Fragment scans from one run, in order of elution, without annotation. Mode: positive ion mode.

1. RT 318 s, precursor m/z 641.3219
97.0991	17
137.1348	16
173.1318	17
237.1193	16
282.2790	100
283.2810	19
300.2884	79
301.2890	39
332.2902	16
384.1359	16
395.1005	16
411.9900	20
639.3090	16
639.3506	18

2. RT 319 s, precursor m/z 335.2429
127.1087	44
128.0834	36
145.1028	39
149.0637	62
150.0607	65
189.1116	42
190.0051	36
190.0627	36
198.9350	47
245.0578	47
297.3050	52
320.1958	38
333.2071	53
333.3189	100

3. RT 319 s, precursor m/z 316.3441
105.0318	23
106.0355	9
106.0873	8
109.1038	5
149.0598	100
150.0604	9
151.0615	9
181.1545	5
243.2157	8
255.2288	8
256.2624	5
279.2330	8
302.2259	5
314.3235	10

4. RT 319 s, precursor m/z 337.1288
105.0326	5
119.0826	6
127.1109	6
167.1415	6
189.0882	6
195.1257	6
202.1617	5
218.1552	5
221.1132	6
251.1677	7
314.2046	11
328.9138	6
334.3192	8
335.2197	100

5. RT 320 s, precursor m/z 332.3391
105.0324	31
106.0327	8
149.0597	100
150.0635	10
155.1059	9
173.1135	8
243.1785	5
296.3017	7
303.1771	6
304.0536	6
304.1680	5
314.3106	7
330.1698	6
330.3035	6

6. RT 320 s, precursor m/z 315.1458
105.0334	38
106.0364	4
149.0600	100
150.0634	15
177.0897	4

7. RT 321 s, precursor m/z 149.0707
105.0336	100
106.0373	12

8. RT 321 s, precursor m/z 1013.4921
167.0799	60
245.1346	52
300.1557	73
301.0985	67
307.1749	68
332.2181	53
391.2318	53
473.2289	53
533.2487	57
653.2936	100
713.3237	62
773.3453	78
804.7830	57
833.3573	63

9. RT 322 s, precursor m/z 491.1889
105.0340	12
149.0603	13
267.0539	3
334.0972	100
335.1002	9
371.0796	6
475.1072	12
476.1089	3

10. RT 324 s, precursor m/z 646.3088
105.0330	14
106.0369	3
149.0601	67
150.0642	11
315.1226	17
316.1237	4
332.1488	7
332.3181	4
337.1050	100

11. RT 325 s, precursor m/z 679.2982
232.1270	3
337.1057	55
338.1054	12
363.2095	4
365.1354	100
366.1390	21
367.1379	3
469.2739	4
558.8488	3
589.0831	3

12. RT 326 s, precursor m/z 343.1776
105.0344	33
106.0401	15
149.0581	8
163.0748	100
164.0794	15
186.1010	5
223.1998	5
235.1172	5
272.1025	7
284.0741	5
301.0934	5
309.2202	8
340.2567	6
341.2510	6

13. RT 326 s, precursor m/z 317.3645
95.0864	3
105.0334	29
106.0372	4
109.1025	4
136.1239	3
147.1185	5
149.0598	100
150.0625	21
151.0657	4
221.2307	4
245.2247	9
263.2362	10
281.2486	11
299.2520	3

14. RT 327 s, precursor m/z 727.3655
107.0850	30
119.0827	27
143.0856	22
155.0845	32
159.1164	25
183.1165	30
225.1684	27
285.1771	22
287.1957	24
337.1040	29
411.2354	100
412.2358	41
413.2156	24
725.4037	23

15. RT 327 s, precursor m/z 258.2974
105.0755	44
106.0396	42
109.0664	33
125.0968	55
132.9279	29
153.0892	32
163.0730	62
167.1004	31
171.1013	49
189.1142	58
201.1792	37
212.2000	33
239.1955	42
240.2652	100

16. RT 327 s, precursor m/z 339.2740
337.1050	100

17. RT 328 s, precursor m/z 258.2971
105.0306	33
107.0843	30
109.0664	26
121.0499	26
135.1190	32
141.0907	26
163.0737	100
181.9851	29
201.1256	26
211.1153	29
225.1883	38
239.1217	26
240.2699	62
247.1227	26

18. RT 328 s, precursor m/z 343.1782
105.0328	64
111.0877	6
143.0957	6
163.0768	100
164.0793	23
189.1019	6
218.0995	7
245.0735	7
282.2827	11
291.1908	6
308.3398	6
321.1323	6
327.2561	11
336.0920	7

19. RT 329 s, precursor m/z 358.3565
105.0336	22
163.0747	100
164.0776	13
322.3107	15
323.3167	5
340.3240	4

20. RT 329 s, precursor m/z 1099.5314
193.0969	54
199.1104	55
221.1272	49
229.1288	51
231.1153	62
299.1804	47
357.2226	54
559.2817	58
739.3217	54
799.3378	76
800.3672	50
919.3975	100
980.4241	47
1096.5217	82

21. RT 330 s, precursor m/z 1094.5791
129.0674	37
131.0863	68
197.1302	41
205.1057	51
219.1225	82
229.1258	56
233.1318	48
293.1529	38
537.2661	38
680.3177	38
859.3683	70
919.3978	60
979.4179	100
1017.4540	52

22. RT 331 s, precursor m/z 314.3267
105.0337	26
149.0597	100
150.0626	11
296.2966	12

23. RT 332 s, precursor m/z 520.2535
99.0439	8
105.0344	24
149.0593	100
150.0623	20
163.0751	16
193.0868	9
293.1031	28
294.1042	10
337.1289	27
337.2738	9
340.6578	6
360.2720	13
500.3296	6
502.4308	6

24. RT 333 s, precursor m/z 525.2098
107.0843	100
165.0865	76
175.1521	85
213.1192	74
251.1269	68
276.1217	74
325.1352	85
365.2154	68
375.2953	68
423.8051	68
477.3192	71
504.3220	71
505.3477	88
523.3088	74

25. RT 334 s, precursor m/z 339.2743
289.1736	3
317.1757	5
321.2500	5
337.1041	100
337.1654	5
337.2396	12

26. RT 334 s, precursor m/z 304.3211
91.0569	24
103.0776	29
125.0972	25
149.0621	26
201.0975	27
206.1730	31
208.1389	28
212.2370	100
214.2410	25
233.1277	24
271.1294	23
276.1217	24
288.2074	24
302.3159	23

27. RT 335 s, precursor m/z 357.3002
101.0687	4
105.0339	26
129.0656	18
130.0494	27
131.0527	5
147.0763	26
163.0760	100
181.1573	3
184.1183	3
211.2046	7
228.2314	5
267.2152	4
339.2635	6
340.2447	4

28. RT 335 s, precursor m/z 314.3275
105.0340	34
121.1003	5
141.1263	5
149.0598	100
150.0634	16
151.0714	4
156.0903	4
194.1578	4
265.2169	5
266.2848	10
296.2956	85
297.2975	23
299.2559	4
312.3234	11

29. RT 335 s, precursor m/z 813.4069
117.0714	51
119.0846	84
155.0891	70
161.0952	62
167.0825	58
182.1113	42
183.1149	48
209.1317	57
251.1798	100
367.7308	42
371.2178	43
393.2083	78
453.2300	49
573.2621	42

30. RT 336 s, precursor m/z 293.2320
121.0988	16
133.0986	16
147.1153	16
151.1125	100
159.1178	19
163.0797	16
165.1263	15
171.1469	13
217.1962	15
257.1882	20
275.2026	19
277.2125	20
278.2193	18
291.1892	21

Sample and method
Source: Homo sapiens
Acquired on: maXis
Preparation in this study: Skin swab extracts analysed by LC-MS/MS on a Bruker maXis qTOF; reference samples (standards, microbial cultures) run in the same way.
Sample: material: skin swab
Dataset: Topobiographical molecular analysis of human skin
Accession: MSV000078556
